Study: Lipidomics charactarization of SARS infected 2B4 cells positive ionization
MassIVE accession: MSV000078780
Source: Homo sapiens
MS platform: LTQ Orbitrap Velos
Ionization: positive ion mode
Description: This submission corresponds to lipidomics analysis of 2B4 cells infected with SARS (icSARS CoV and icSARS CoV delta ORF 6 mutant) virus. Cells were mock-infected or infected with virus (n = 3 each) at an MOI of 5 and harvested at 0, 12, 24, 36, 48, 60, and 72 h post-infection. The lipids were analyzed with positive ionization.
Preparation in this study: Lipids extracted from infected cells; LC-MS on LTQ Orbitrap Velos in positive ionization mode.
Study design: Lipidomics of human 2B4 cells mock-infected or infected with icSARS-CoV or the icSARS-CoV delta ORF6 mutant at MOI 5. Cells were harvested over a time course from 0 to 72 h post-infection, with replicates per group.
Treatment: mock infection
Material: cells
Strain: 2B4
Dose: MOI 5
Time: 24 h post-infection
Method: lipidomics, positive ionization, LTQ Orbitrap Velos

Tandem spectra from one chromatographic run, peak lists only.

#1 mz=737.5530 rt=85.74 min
184.2173	7
263.2371	100
301.3300	23
312.1938	4
358.6784	7
376.2284	4
395.2985	7
408.4160	4
419.1099	5
450.3334	11
452.5269	4
457.2952	8
473.6940	6
475.2692	22
477.5490	6
485.1439	4
497.3856	4
511.3143	6
538.5272	7
601.6360	21
606.3698	6
613.6266	20
618.4628	4
621.3989	5
639.6065	4
650.5841	8
652.0312	14
653.2779	5
661.3536	4
663.5184	53
677.7075	5
696.6976	5
708.4629	6
709.5226	8
719.7315	17
720.6683	9

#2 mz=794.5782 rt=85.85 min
184.0344	46
199.0982	12
349.1818	4
437.2935	5
438.3412	4
457.3976	5
459.2303	6
493.4396	4
495.5282	14
521.5636	17
523.6337	45
535.6395	8
537.5444	10
549.5374	38
550.6493	5
551.7814	9
605.6826	3
611.7453	3
622.5220	3
653.6047	100
735.6731	38
736.6091	9
776.7271	6
777.8064	10

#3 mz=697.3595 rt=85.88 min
279.2633	3
305.3792	24
311.3009	64
312.3032	21
314.3569	3
323.3503	95
336.2062	7
337.2346	9
340.0768	42
386.3991	5
398.4106	3
402.3913	4
409.9754	6
423.3973	3
430.3432	6
487.4737	5
495.6863	3
514.4403	7
517.0191	5
527.5588	4
536.0612	5
551.8257	5
572.7120	3
573.6287	39
574.6978	3
593.4874	4
599.5565	56
620.8973	9
637.3290	5
638.5424	16
641.5303	11
650.5060	18
654.9554	4
679.0488	12
679.7611	41
680.4554	100

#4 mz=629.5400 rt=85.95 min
189.1091	4
201.2099	3
203.2188	4
271.2792	10
289.2746	8
327.3228	4
341.2918	100
342.2814	36
343.2811	23
345.2497	26
346.3736	6
611.3372	4
612.3660	4

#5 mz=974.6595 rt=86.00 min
227.0773	8
302.9965	15
371.2054	14
388.2251	12
445.4279	8
451.3903	11
485.4244	8
620.6673	25
627.6187	37
629.7839	18
650.7551	13
655.7211	100
673.5868	18
675.8044	43
691.7595	14
815.9976	21
838.7053	7
842.4890	31
843.5387	33
871.2770	7
888.5392	23
889.8806	19
892.7036	7
914.8458	18
935.0139	13
938.7811	19
940.9041	14
956.8752	17
957.8359	35

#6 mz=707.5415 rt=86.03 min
169.1968	5
184.0180	100
185.1326	25
186.0507	4
385.2633	3
418.2468	6
561.7075	7
581.4530	17
583.5742	15
591.5290	4
592.4440	10
605.9767	5
647.5192	6
672.7239	5
689.6642	10
690.3901	5

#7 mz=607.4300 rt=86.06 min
132.0711	3
265.3082	13
266.2490	12
267.3011	12
321.3700	8
322.2354	7
495.4289	11
551.3303	100
589.5800	3
598.7055	9

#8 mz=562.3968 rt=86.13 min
149.1209	5
159.1307	4
172.1083	17
207.1109	4
270.2611	14
282.2849	5
325.1632	12
340.3563	3
382.3633	23
393.2299	15
397.3522	4
408.9249	16
425.2428	4
426.8293	8
428.2362	9
450.3066	5
475.0852	13
480.1732	15
485.4041	6
486.1411	8
499.5408	10
506.4494	3
526.5518	16
532.2657	5
543.0243	5
544.5979	100
545.5273	49
552.0746	7
554.6623	18

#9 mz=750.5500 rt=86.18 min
359.3660	6
361.2761	13
364.3529	100
365.2076	5
386.3519	3
387.2887	47
390.3578	81
392.3312	28
609.6064	16
626.7142	4
707.7601	5
732.5923	37
733.3714	4

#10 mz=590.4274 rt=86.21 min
165.1922	3
309.3008	4
313.1559	7
447.3697	9
467.0990	3
530.4583	5
531.2643	3
545.4177	4
573.3561	100
581.6506	5

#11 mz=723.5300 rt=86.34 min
360.3048	6
364.3115	12
365.1976	13
416.8182	5
531.7650	4
540.5111	4
577.6286	6
597.3521	17
599.5985	100
608.5525	7
618.9066	6
625.6028	13
663.5328	4
664.6114	35
680.7076	6
706.5492	22

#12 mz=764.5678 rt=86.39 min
184.0240	28
186.0165	8
187.1389	4
297.2743	7
313.3610	4
378.2570	8
404.3076	14
437.2411	5
467.3461	4
480.5128	3
485.4280	3
491.5206	8
493.5450	14
494.8518	6
507.5400	15
520.6848	9
521.4540	5
539.2752	5
547.5166	6
579.5908	19
590.5865	5
615.5068	4
623.6752	100
633.4163	6
640.7201	4
641.6967	5
663.4752	3
664.5850	7
674.1638	4
676.9185	4
679.5267	3
705.5852	9
747.0981	35
747.8037	17
755.8737	8

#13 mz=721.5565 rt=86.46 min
184.0556	52
185.2337	11
294.1891	5
325.2502	4
379.4239	4
385.2556	5
457.1646	6
461.4668	6
469.2672	6
552.4864	4
565.4972	7
570.4348	10
580.7536	9
592.5100	11
595.3840	97
596.2948	12
597.5659	15
598.4968	6
606.2949	100
616.3762	3
618.5790	3
661.5162	58
665.3352	5
686.7577	7
696.5314	4
703.7709	21
704.4882	39
705.5131	12

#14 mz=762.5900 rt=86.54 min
184.0193	100
184.9932	23
186.0453	12
378.3804	5
385.1744	4
577.6005	24
621.6741	9
719.5115	3
744.5134	5
745.7862	3

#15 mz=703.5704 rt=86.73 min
184.0276	100
339.3694	4
364.3063	11
365.3195	13
685.6719	22
695.2838	6

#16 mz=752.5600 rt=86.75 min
361.2622	28
364.3626	16
389.3163	6
392.2941	100
535.5074	4
611.6829	9
693.5092	4
709.5701	7
734.6241	20
735.6366	4

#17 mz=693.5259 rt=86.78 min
174.9689	21
183.9664	7
230.7868	8
233.2812	5
269.7565	22
290.2605	11
320.2657	12
347.2192	4
349.3393	15
407.2658	11
409.2974	11
410.4267	10
429.0246	13
440.4308	7
472.8256	11
513.2937	8
521.5864	15
532.1516	23
539.3163	9
552.5816	5
562.8473	22
569.1162	8
593.4787	6
599.8625	15
618.5577	8
620.2831	10
625.3257	5
631.5201	18
632.6912	10
675.5436	100
676.6898	35
685.0445	5

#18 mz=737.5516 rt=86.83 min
184.1159	9
186.1625	4
263.2072	100
350.2704	5
427.4167	6
453.1696	4
460.4252	7
465.2231	7
468.2476	6
475.2979	18
476.1896	6
481.2465	5
530.6752	6
541.3673	8
548.5104	8
583.7045	7
591.4795	15
601.5258	13
602.6071	4
607.4868	6
608.4590	19
613.6407	14
614.6315	15
622.5890	8
625.6173	12
649.6718	5
655.6721	9
663.5139	8
678.5353	6
681.4222	8
701.4717	5
702.7447	7
719.4588	20
720.2884	6
721.4121	7
728.6329	9

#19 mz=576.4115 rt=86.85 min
151.1554	8
153.0873	12
162.1919	18
164.2029	9
175.1596	21
195.1121	8
219.1351	20
237.2907	12
238.1976	41
239.0605	11
240.1797	9
265.2115	31
266.3271	13
281.1485	20
301.3125	12
319.2875	18
321.3596	11
322.2807	10
339.3517	10
376.3294	24
387.7056	7
440.1529	10
441.2818	16
442.1103	9
475.4703	58
491.5279	15
502.5453	38
516.0129	14
516.8581	18
532.5735	18
533.4715	10
535.2695	11
541.8509	35
558.6722	100
559.6031	40
567.3550	9

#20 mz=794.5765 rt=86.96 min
184.0395	52
199.0104	8
406.3100	4
437.2457	8
439.2227	4
457.2839	7
459.2979	4
465.4260	5
495.4083	17
508.2510	4
509.5772	4
521.5258	26
522.7144	3
523.5817	78
524.3806	4
535.5812	15
536.6474	4
537.5225	12
549.5621	29
550.5351	3
551.5793	11
577.6584	10
611.5663	4
614.7101	4
622.7111	4
652.6720	5
653.7142	100
654.4244	4
663.5462	3
734.6010	3
735.6126	34
760.1205	4
770.0271	3
776.7501	8
777.7512	23

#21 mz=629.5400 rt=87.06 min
175.1938	3
203.2530	4
267.2882	6
271.2375	10
289.3145	8
327.3299	4
341.3347	100
342.3553	29
343.2566	23
345.2738	22
555.6271	4
573.6238	4
611.6217	5

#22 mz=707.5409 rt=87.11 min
184.0483	100
185.1061	23
186.2399	4
269.2900	4
272.2841	5
340.2466	4
378.3426	3
395.0846	3
451.3621	4
561.5757	15
581.4438	8
583.6171	10
592.4865	5
647.4137	4
665.1459	3
676.7729	5
679.8303	4
689.8942	9
690.6530	8
698.6260	6

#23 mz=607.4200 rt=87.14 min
135.1561	3
247.2629	3
265.2259	11
266.2896	19
268.2096	7
321.2931	5
322.3843	4
351.2402	3
495.3315	11
532.6116	7
551.3569	100
551.9901	5
589.4432	4
598.6445	6

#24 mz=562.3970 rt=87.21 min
133.1216	13
217.1359	9
220.1829	13
222.2563	24
249.1182	23
251.2363	19
255.2805	43
266.2690	33
270.1834	23
278.0649	8
282.1040	22
290.0253	21
293.3194	10
295.2733	12
307.1935	21
308.2338	17
340.3045	18
369.2638	20
409.8063	12
427.2464	14
430.5092	17
442.2478	9
450.3742	29
470.3738	16
475.7752	28
502.4785	40
503.3448	12
526.5844	40
527.5182	44
534.8894	14
544.5150	100
545.4440	54
546.1428	27
554.2496	21

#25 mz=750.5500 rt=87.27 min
184.1151	3
266.2537	4
359.3964	8
361.2991	17
364.2717	100
387.2477	47
390.2503	65
391.2824	4
392.3473	29
420.3381	4
565.5961	3
578.6038	5
591.5270	4
609.6461	13
624.5527	3
626.6416	11
628.4507	4
652.7198	3
663.5494	8
732.6780	44

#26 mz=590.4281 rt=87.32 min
271.0522	4
530.6028	5
572.7454	13
573.4066	100
574.1488	8

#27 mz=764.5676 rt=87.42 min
184.0486	29
185.1509	7
210.9982	3
270.0377	6
378.3079	22
379.2506	4
383.3093	4
387.2781	10
410.8320	5
469.9232	4
475.4377	5
482.4250	6
495.4326	3
507.6177	11
521.4335	9
540.2308	4
565.5879	6
579.7079	10
600.4966	3
605.6042	9
623.5438	100
624.5961	4
640.7245	6
647.0811	5
674.5154	6
679.7199	4
702.7551	4
704.9126	9
705.6703	21
711.5242	11
721.6526	14
722.5226	6
736.2646	4
746.6791	14
747.6538	20
750.1274	4

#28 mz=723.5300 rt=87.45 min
249.2705	11
269.8226	4
289.3006	3
359.2384	7
364.3784	5
365.2932	10
407.3502	4
484.3604	3
518.1085	5
597.3582	11
599.5775	100
608.5259	7
663.5302	4
664.5057	14
679.5109	3
681.7087	4
705.5644	10
706.4876	12
715.5460	4

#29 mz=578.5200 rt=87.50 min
121.1498	8
123.1171	13
135.0879	10
137.1076	13
151.1328	16
163.1373	10
165.1203	7
166.2022	14
187.0559	7
210.0793	10
213.2275	8
219.1789	14
238.1722	8
239.2943	51
240.3014	44
247.1589	22
251.2762	8
255.2368	7
265.3112	89
266.2333	100
293.3578	9
296.3503	7
322.3192	25
341.4076	8
395.3886	7
411.4185	9
417.3412	9
441.4614	10
455.4210	7
518.3330	13
532.4244	8
533.3181	13
560.5430	24
561.3575	22
563.2019	9
570.0575	21

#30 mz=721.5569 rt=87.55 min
184.0403	56
185.0456	9
185.9146	4
381.2367	4
403.4005	4
515.3434	7
561.9181	4
575.5454	10
579.6228	4
580.6921	10
595.2906	100
596.2551	8
597.6065	28
606.4244	98
623.6425	4
636.1986	3
647.1668	3
661.5562	20
703.5001	7
704.6080	42

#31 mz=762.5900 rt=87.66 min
184.0269	100
185.0674	20
186.0706	5
378.2504	8
577.5988	36
621.6859	6
691.4235	3
744.6403	5
745.6625	4

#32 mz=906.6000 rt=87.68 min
250.0917	8
283.1100	11
287.0768	12
406.4703	6
429.1213	8
494.4517	5
533.7537	6
572.5126	10
577.7743	26
579.7007	32
580.6738	6
603.5792	12
604.6396	11
605.6277	100
606.7077	34
607.6939	48
624.4805	12
633.6688	27
635.7723	13
638.3447	7
640.8485	15
646.6494	26
649.4272	8
650.6445	8
651.2606	6
660.5623	6
698.5371	5
747.5854	8
758.6282	7
761.6532	7
775.7297	9
819.5891	10
821.6653	60
847.7368	13
851.2404	10
889.8486	18

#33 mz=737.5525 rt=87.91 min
186.1899	6
211.0937	4
245.2034	8
261.1634	7
263.2086	100
285.1687	5
298.7841	24
301.3159	15
304.0361	6
310.2489	8
319.3763	7
325.2759	5
335.3666	4
353.3362	12
357.4328	5
383.4416	4
401.4937	10
509.5147	10
519.1409	8
528.6586	7
576.6301	8
591.6871	12
601.3563	35
611.5557	7
613.5334	18
629.6838	11
663.5007	45
664.5307	9
665.8703	10
679.4373	5
696.5206	5
702.3453	5
709.3412	4
718.8828	10
719.6515	33
720.5342	33

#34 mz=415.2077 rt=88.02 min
117.0799	3
119.0606	100
127.0088	8
133.0047	4
151.0611	3
277.1051	10
279.1853	3
295.0769	28
397.3619	4

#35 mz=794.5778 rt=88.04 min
184.0821	45
337.2887	5
455.3447	3
457.3301	12
459.2903	12
465.3007	5
495.3934	22
498.1494	5
509.5981	7
521.5682	25
522.5882	6
523.5201	79
526.6190	4
535.5144	27
537.5618	13
549.6381	44
550.6524	4
551.6804	17
577.5897	6
633.1270	3
639.5735	4
652.5109	3
653.6219	100
671.8046	9
700.0020	4
733.2847	4
735.6370	29
751.6119	6
752.6454	4
776.6122	3
777.7460	18

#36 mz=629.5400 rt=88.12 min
145.0834	3
175.1676	4
267.3192	6
271.1820	9
289.2640	8
327.2741	3
341.2896	100
342.2724	35
343.2947	21
345.2571	20
555.7055	4

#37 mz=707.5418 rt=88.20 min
183.9965	100
184.9947	19
186.0777	3
251.3003	3
291.2611	3
339.2420	6
370.2397	4
403.2146	6
561.7183	4
571.9784	4
580.5479	3
583.8943	4
592.3348	4
620.5588	11
625.2963	5
638.4341	4
663.0234	6
672.7516	4
689.8137	11
690.6741	4

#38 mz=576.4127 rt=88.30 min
120.9856	28
133.1587	22
135.1353	17
151.0767	58
152.1146	39
160.1040	21
161.0742	28
179.2124	38
181.0877	32
207.0323	58
219.1651	46
220.1744	59
233.1477	25
238.2560	27
239.1521	79
248.2364	48
263.2540	29
264.2175	22
308.3282	29
320.2091	42
322.2830	25
341.2797	22
342.4196	36
396.4272	61
427.2595	49
431.4744	39
445.2457	27
475.3566	60
481.3810	52
489.1911	20
494.1969	16
516.9116	52
534.4933	52
558.7899	100
559.4503	44
566.9869	89

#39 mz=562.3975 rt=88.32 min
137.9701	8
139.0350	8
151.1187	35
177.0245	12
226.9775	24
255.1876	14
276.2960	16
283.2433	23
294.1144	7
307.3522	14
308.2505	17
360.3434	10
380.2631	29
395.2530	11
409.3712	14
419.3569	14
426.7059	35
439.2299	27
444.2942	15
445.3553	22
464.5327	14
502.7309	16
503.5560	12
504.6141	25
516.4540	42
519.4023	8
535.1999	15
544.3741	100
545.1153	50
546.1584	23

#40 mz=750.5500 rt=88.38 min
184.0786	3
359.3754	17
361.2689	24
364.2278	98
365.4453	20
366.3265	4
387.2949	60
390.2420	100
392.3489	48
423.4664	4
481.3623	4
496.3733	4
540.6783	4
578.6925	5
609.5787	27
626.6738	6
627.5104	4
659.6012	3
691.4500	7
707.5604	13
730.3859	3
732.4487	31
733.7289	4
